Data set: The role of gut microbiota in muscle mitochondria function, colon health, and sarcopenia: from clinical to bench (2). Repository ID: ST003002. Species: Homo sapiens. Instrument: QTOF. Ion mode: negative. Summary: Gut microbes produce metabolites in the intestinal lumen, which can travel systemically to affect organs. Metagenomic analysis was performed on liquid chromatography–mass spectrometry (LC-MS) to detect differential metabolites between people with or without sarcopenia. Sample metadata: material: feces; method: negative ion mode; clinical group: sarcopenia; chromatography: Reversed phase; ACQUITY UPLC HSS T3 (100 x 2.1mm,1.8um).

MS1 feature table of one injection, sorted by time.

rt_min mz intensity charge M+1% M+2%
7.36 485.173 4.2e2 - - -
7.36 211.000 3.7e2 - - -
7.37 213.150 1.7e3 - - -
7.37 199.902 3.7e2 - - -
7.38 389.268 1.2e3 - - -
7.38 449.198 6.1e2 - - -
7.38 243.790 3.9e2 - - -
7.39 495.331 7.9e2 - - -
7.39 449.289 3.9e2 - - -
7.39 465.285 2.9e2 - - -
7.40 456.110 9.2e2 - - -
7.40 465.320 4.0e2 - - -
7.41 378.249 9.8e2 - - -
7.41 241.181 7.5e2 - - -
7.41 364.938 2.8e2 - - -
7.42 351.230 1.0e3 - - -
7.42 432.093 4.2e2 - - -
7.42 353.228 4.0e2 - - -
7.43 408.087 7.1e2 - - -
7.43 495.090 4.1e2 - - -
7.43 444.065 4.0e2 - - -
7.43 597.225 3.7e2 - - -
7.43 441.283 3.0e2 - - -
7.44 484.073 1.5e3 - - -
7.44 486.030 5.3e2 - - -
7.44 507.106 4.3e2 - - -
7.45 550.941 1.4e3 - - -
7.45 559.328 9.8e2 1 47 -
7.45 768.861 2.9e2 - - -
7.45 429.259 8.3e2 - - -
7.45 137.892 4.4e2 - - -
7.45 573.191 3.8e2 - - -
7.45 443.173 3.6e2 - - -
7.45 476.261 3.3e2 - - -
7.46 556.218 1.4e3 1 29 -
7.46 454.279 6.2e2 - - -
7.46 783.574 5.1e2 - - -
7.46 552.124 2.8e2 - - -
7.47 965.469 1.6e3 1 48 20
7.47 473.124 4.5e2 - - -
7.47 571.166 3.8e2 - - -
7.47 509.196 2.5e2 - - -
7.48 451.304 4.7e2 - - -
7.49 952.355 8.3e2 1 52 -
7.49 504.113 3.0e2 - - -
7.49 553.320 2.7e2 - - -
7.49 529.866 2.7e2 - - -
7.50 917.259 1.5e3 1 47 -
7.50 494.102 6.1e2 - - -
7.50 577.040 4.6e2 - - -
7.50 556.057 4.1e2 - - -
7.50 556.093 1.7e3 - - -
7.50 543.100 7.2e2 - - -
7.50 622.961 6.5e2 - - -
7.50 912.362 3.8e2 - - -
7.51 449.289 1.6e3 1 33 -
7.51 425.246 6.2e2 - - -
7.52 474.122 6.2e2 - - -
7.52 592.194 5.2e2 - - -
7.53 373.165 4.8e2 - - -
7.54 529.199 4.2e2 - - -
7.55 552.125 1.1e3 - - -
7.55 554.122 1.0e3 - - -
7.55 476.261 8.8e2 - - -
7.55 473.284 6.3e2 - - -
7.55 573.191 4.9e2 - - -
7.55 449.243 4.6e2 - - -
7.55 516.148 4.4e2 - - -
7.55 509.308 3.4e2 - - -
7.55 618.283 1.2e3 1 29 -
7.55 550.148 8.3e2 1 38 -
7.55 454.280 7.3e2 - - -
7.55 556.118 4.1e2 - - -
7.55 518.145 2.9e2 - - -
7.56 465.284 3.6e2 - - -
7.57 374.243 9.5e2 - - -
7.57 511.271 8.7e2 1 53 -
7.57 410.220 8.2e2 - - -
7.57 487.153 5.3e2 - - -
7.57 488.237 5.3e2 - - -
7.57 537.331 3.4e2 - - -
7.57 197.962 2.8e2 - - -
7.58 436.336 9.6e2 - - -
7.58 846.491 7.3e2 1 51 -
7.58 437.341 6.8e2 - - -
7.58 434.265 4.9e2 - - -
7.58 499.328 4.5e2 - - -
7.58 495.277 4.2e2 - - -
7.58 193.816 3.4e2 - - -
7.58 770.860 2.4e2 - - -
7.59 465.096 4.9e2 - - -
7.59 195.139 4.2e2 - - -
7.59 557.313 3.7e2 - - -
7.59 132.900 3.6e2 - - -
7.59 578.200 3.0e2 - - -
7.60 239.129 1.2e3 - - -
7.60 509.194 5.3e2 - - -
7.60 569.208 5.2e2 - - -
7.60 768.861 3.1e2 - - -
7.60 943.487 1.5e3 1 66 30
7.60 981.438 4.3e2 - - -
7.61 562.082 6.6e2 - - -
7.61 571.166 4.5e2 - - -
7.61 499.915 4.0e2 - - -
7.61 178.834 3.5e2 - - -
7.61 967.471 3.0e2 - - -
7.62 558.139 9.2e2 - - -
7.62 542.115 7.2e2 - - -
7.62 898.383 3.7e2 - - -
7.63 243.790 5.2e2 - - -
7.64 474.244 1.8e3 1 19 -
7.64 896.492 1.1e3 1 44 -
7.65 241.793 6.8e2 - - -
7.65 550.110 4.9e2 - - -
7.65 137.892 3.9e2 - - -
7.65 427.245 5.4e2 - - -
7.65 143.868 5.1e2 - - -
7.65 552.107 5.1e2 - - -
7.65 573.179 4.7e2 - - -
7.65 451.304 4.2e2 - - -
7.65 425.289 4.0e2 - - -
7.65 447.227 3.8e2 - - -
7.66 571.174 7.4e2 - - -
7.66 572.183 7.3e2 - - -
7.66 485.256 5.1e2 - - -
7.66 176.837 4.3e2 - - -
7.68 515.303 3.0e2 - - -
7.70 634.889 3.4e2 - - -
7.70 145.865 4.2e2 - - -
7.70 768.863 3.6e2 - - -
7.70 423.274 3.6e2 - - -
7.70 770.862 2.9e2 - - -
7.71 183.174 2.8e2 - - -
7.72 363.217 1.3e3 - - -
7.72 426.213 3.8e2 - - -
7.72 335.186 2.7e2 - - -
7.73 449.172 1.4e3 1 29 47
7.73 59.015 1.1e3 - - -
7.73 509.256 5.8e2 - - -
7.73 493.308 3.8e2 - - -
7.74 319.190 9.5e2 - - -
7.74 376.233 8.6e2 - - -
7.74 349.214 7.6e2 - - -
7.74 437.341 1.4e3 1 26 -
7.74 436.245 1.4e3 1 29 -
7.74 499.329 8.9e2 1 47 -
7.74 521.346 3.3e2 - - -
7.75 472.312 3.4e2 - - -
7.75 97.932 3.2e2 - - -
7.77 474.260 5.8e2 - - -
7.77 556.348 4.0e2 - - -
7.78 494.361 6.4e2 - - -
7.78 447.310 5.6e2 - - -
7.79 493.356 1.0e3 - - -
7.79 218.876 8.5e2 - - -
7.79 493.315 3.5e2 - - -
7.79 225.926 1.5e3 - - -
7.79 493.292 3.1e2 - - -
7.80 438.261 1.8e3 1 21 -
7.80 277.770 3.4e2 - - -
7.81 495.277 4.1e2 - - -
7.82 311.222 6.6e2 - - -
7.83 170.887 7.3e2 - - -
7.83 284.930 2.7e2 - - -
7.84 408.251 1.8e3 1 24 -
7.84 955.968 4.7e2 - - -
7.84 349.214 4.4e2 - - -
7.85 197.963 3.2e2 - - -
7.86 101.002 3.7e2 - - -
7.87 350.236 1.4e3 - - -
7.87 389.268 1.3e3 - - -
7.88 417.263 8.0e2 - - -
7.88 449.161 4.3e2 - - -
7.88 397.204 3.5e2 - - -
7.88 770.862 2.3e2 - - -
7.89 270.974 3.1e2 - - -
7.89 227.165 1.4e3 - - -
7.90 146.966 1.3e3 - - -
7.91 351.253 8.2e2 - - -
7.91 189.861 3.1e2 - - -
7.91 255.196 2.5e2 - - -
7.92 315.253 6.7e2 - - -
7.92 414.247 4.6e2 - - -
7.92 930.466 4.3e2 - - -
7.92 903.448 4.0e2 - - -
7.92 178.834 3.2e2 - - -
7.93 198.907 5.3e2 - - -
7.93 768.861 3.6e2 - - -
7.94 408.251 9.6e2 - - -
7.94 197.962 2.8e2 - - -
7.94 279.767 2.5e2 - - -
7.95 102.924 3.5e2 - - -
7.96 475.212 4.7e2 - - -
7.96 194.927 4.5e2 - - -
7.96 539.208 3.9e2 - - -
7.97 456.236 6.0e2 - - -
7.97 465.231 4.6e2 - - -
7.97 500.913 2.8e2 - - -
7.97 770.861 2.7e2 - - -
7.98 270.974 4.2e2 - - -
7.98 892.497 3.7e2 - - -
7.98 255.197 3.1e2 - - -
7.99 877.529 6.3e2 - - -
7.99 496.219 4.2e2 - - -
7.99 607.329 3.5e2 - - -
7.99 241.217 9.9e2 - - -
7.99 520.264 3.2e2 - - -
7.99 493.296 2.5e2 - - -
8.00 117.020 4.2e2 - - -
8.02 450.261 1.7e3 1 21 -
8.02 529.866 3.3e2 - - -
8.03 523.239 1.0e3 - - -
8.03 495.241 5.2e2 - - -
8.03 277.770 3.0e2 - - -
8.03 279.766 3.0e2 - - -
8.04 538.188 1.3e3 1 33 -
8.04 183.175 5.0e2 - - -
8.04 449.289 4.4e2 - - -
8.04 173.013 3.7e2 - - -
8.04 536.229 3.6e2 - - -
8.04 98.956 2.7e2 - - -
8.05 197.906 1.1e3 - - -
8.06 199.902 4.5e2 - - -
8.09 452.218 3.6e2 - - -
8.09 211.000 4.6e2 - - -
8.09 198.907 3.9e2 - - -
8.10 495.367 5.2e2 - - -
8.10 473.287 5.1e2 - - -
8.10 487.271 3.9e2 - - -
8.11 783.575 1.3e3 1 47 -
8.11 476.265 7.0e2 - - -
8.11 471.323 4.4e2 - - -
8.11 691.366 3.8e2 - - -
8.11 449.244 2.7e2 - - -
8.11 477.320 2.6e2 - - -
8.12 499.307 8.2e2 - - -
8.12 407.326 5.0e2 - - -
8.12 554.122 3.9e2 - - -
8.13 521.346 2.6e2 - - -
8.14 556.346 3.2e2 - - -
8.14 558.209 3.0e2 - - -
8.14 523.238 1.4e3 1 28 -
8.14 496.220 6.3e2 - - -
8.14 899.508 4.9e2 - - -
8.14 467.246 4.8e2 - - -
8.14 176.837 3.3e2 - - -
8.14 159.939 3.0e2 - - -
8.15 520.263 6.6e2 - - -
8.15 536.229 5.1e2 - - -
8.17 204.970 2.7e2 - - -
8.19 607.329 7.0e2 - - -
8.19 247.893 2.6e2 - - -
8.20 515.266 9.7e2 1 32 -
8.20 143.868 4.3e2 - - -
8.20 499.916 3.5e2 - - -
8.20 244.199 3.5e2 - - -
8.20 119.947 2.8e2 - - -
8.21 315.253 1.1e3 - - -
8.21 309.206 6.9e2 - - -
8.21 102.924 3.6e2 - - -
8.21 457.247 3.4e2 - - -
8.21 198.907 3.3e2 - - -
8.21 259.816 3.0e2 - - -
8.22 201.025 6.7e2 - - -
8.22 284.931 3.3e2 - - -
8.22 255.196 3.0e2 - - -
8.23 185.154 1.6e3 - - -
8.23 141.017 9.9e2 - - -
8.23 159.939 3.7e2 - - -
8.23 199.170 3.7e2 - - -
8.24 201.905 3.5e2 - - -
8.24 431.316 7.1e2 - - -
8.24 313.238 4.2e2 - - -
8.24 101.925 3.2e2 - - -
8.24 257.211 3.0e2 - - -
8.26 473.287 8.0e2 - - -
8.27 576.189 8.9e2 - - -
8.27 555.223 4.9e2 - - -
8.27 451.304 2.9e2 - - -
8.28 449.243 1.4e3 1 30 36
8.28 557.313 1.2e3 1 38 -
8.28 531.201 4.3e2 - - -
8.28 511.233 4.2e2 - - -
8.29 216.880 1.1e3 - - -
8.29 552.125 1.0e3 - - -
8.29 573.194 7.8e2 - - -
8.29 516.148 6.1e2 - - -
8.29 172.884 5.4e2 - - -
8.29 884.518 3.5e2 - - -
8.29 489.214 1.4e3 - - -
8.29 554.122 1.0e3 - - -
8.29 516.308 4.2e2 - - -
8.29 495.330 3.7e2 - - -
8.29 505.276 3.0e2 - - -
8.29 60.988 2.8e2 - - -
8.29 512.283 2.7e2 - - -
8.30 422.266 1.7e3 1 36 -
8.30 477.319 6.5e2 - - -
8.30 145.864 3.7e2 - - -
8.31 132.900 9.9e2 - - -
8.31 851.611 3.2e2 - - -
8.33 781.559 1.6e3 1 50 -
8.33 464.276 6.9e2 - - -
8.33 523.362 4.4e2 - - -
8.33 521.345 3.4e2 - - -
8.34 534.267 9.0e2 - - -
8.34 137.892 8.8e2 - - -
8.34 896.663 7.6e2 1 49 -
8.34 535.267 5.4e2 - - -
8.34 597.176 4.2e2 - - -
8.35 452.264 1.6e3 1 25 -
8.35 534.303 9.6e2 1 47 -
8.35 171.139 8.7e2 - - -
8.35 895.658 7.6e2 - - -
8.35 498.324 6.6e2 - - -
8.35 351.230 5.9e2 - - -
8.35 494.294 5.0e2 - - -
8.35 599.174 4.3e2 - - -
8.36 315.253 1.4e3 - - -
8.36 435.329 1.1e3 - - -
8.36 378.248 7.7e2 - - -
8.36 955.666 7.2e2 1 72 -
8.36 495.297 4.0e2 - - -
8.36 576.253 3.4e2 - - -
8.38 581.319 1.4e3 - - -
8.38 518.338 5.7e2 - - -
8.38 609.344 9.0e2 1 42 -
8.38 504.308 4.9e2 - - -
8.38 438.262 3.7e2 - - -
8.39 578.344 1.5e3 1 36 -
8.39 554.302 8.1e2 1 38 -
8.39 495.366 5.8e2 - - -
8.41 636.274 4.8e2 - - -
8.41 195.932 4.6e2 - - -
8.41 284.931 2.8e2 - - -
8.43 567.109 7.7e2 - - -
8.43 257.818 4.5e2 - - -
8.44 255.821 5.1e2 - - -
8.44 114.949 3.7e2 - - -
8.44 383.327 3.4e2 - - -
8.45 225.926 9.7e2 - - -
8.45 119.948 2.9e2 - - -
8.46 185.154 1.8e3 - - -
8.47 453.230 1.7e3 1 30 -
8.47 407.256 5.6e2 - - -
8.47 431.300 5.1e2 - - -
8.47 522.191 4.9e2 - - -
8.47 556.346 3.7e2 - - -
8.48 255.232 6.6e2 - - -
8.48 552.200 5.8e2 - - -
8.48 512.320 4.8e2 - - -
8.48 101.925 3.2e2 - - -
8.49 449.326 1.0e3 - - -
8.49 222.952 9.2e2 - - -
8.49 485.303 3.6e2 - - -
8.50 141.017 9.9e2 - - -
8.50 183.175 3.4e2 - - -
8.50 513.324 3.0e2 - - -
8.51 515.303 1.5e3 1 32 -
8.51 198.907 2.9e2 - - -
8.52 464.277 1.5e3 1 23 -
8.53 102.924 4.1e2 - - -
8.53 241.181 1.2e3 - - -
8.53 243.790 4.4e2 - - -
8.54 170.887 5.3e2 - - -
8.54 143.868 3.7e2 - - -
8.54 983.988 3.7e2 - - -
8.54 201.905 3.1e2 - - -
8.54 770.860 3.1e2 - - -
8.54 500.913 2.9e2 - - -
8.55 245.895 1.7e3 - - -
8.55 160.936 3.9e2 - - -
8.55 119.947 3.0e2 - - -
8.56 199.902 4.9e2 - - -
8.56 557.317 4.6e2 - - -
8.57 216.880 8.1e2 - - -
8.57 218.876 6.6e2 - - -
8.57 201.025 5.5e2 - - -
8.58 554.341 5.1e2 - - -
8.58 172.883 4.4e2 - - -
8.58 219.845 4.8e2 - - -
8.58 212.910 3.2e2 - - -
8.58 537.256 2.9e2 - - -
8.60 216.854 5.0e2 - - -
8.60 192.958 4.5e2 - - -
8.60 60.988 3.3e2 - - -
8.60 457.245 3.1e2 - - -
8.61 460.281 6.9e2 - - -
8.62 465.231 4.2e2 - - -
8.62 415.280 3.4e2 - - -
8.63 211.946 5.5e2 - - -
8.64 347.222 9.2e2 - - -
8.65 197.190 3.8e2 - - -
8.65 101.925 3.6e2 - - -
8.65 487.317 3.0e2 - - -
8.66 514.337 7.2e2 - - -
8.68 510.235 5.6e2 - - -
8.68 983.989 3.8e2 - - -
8.68 927.541 7.7e2 1 46 -
8.68 550.243 5.2e2 - - -
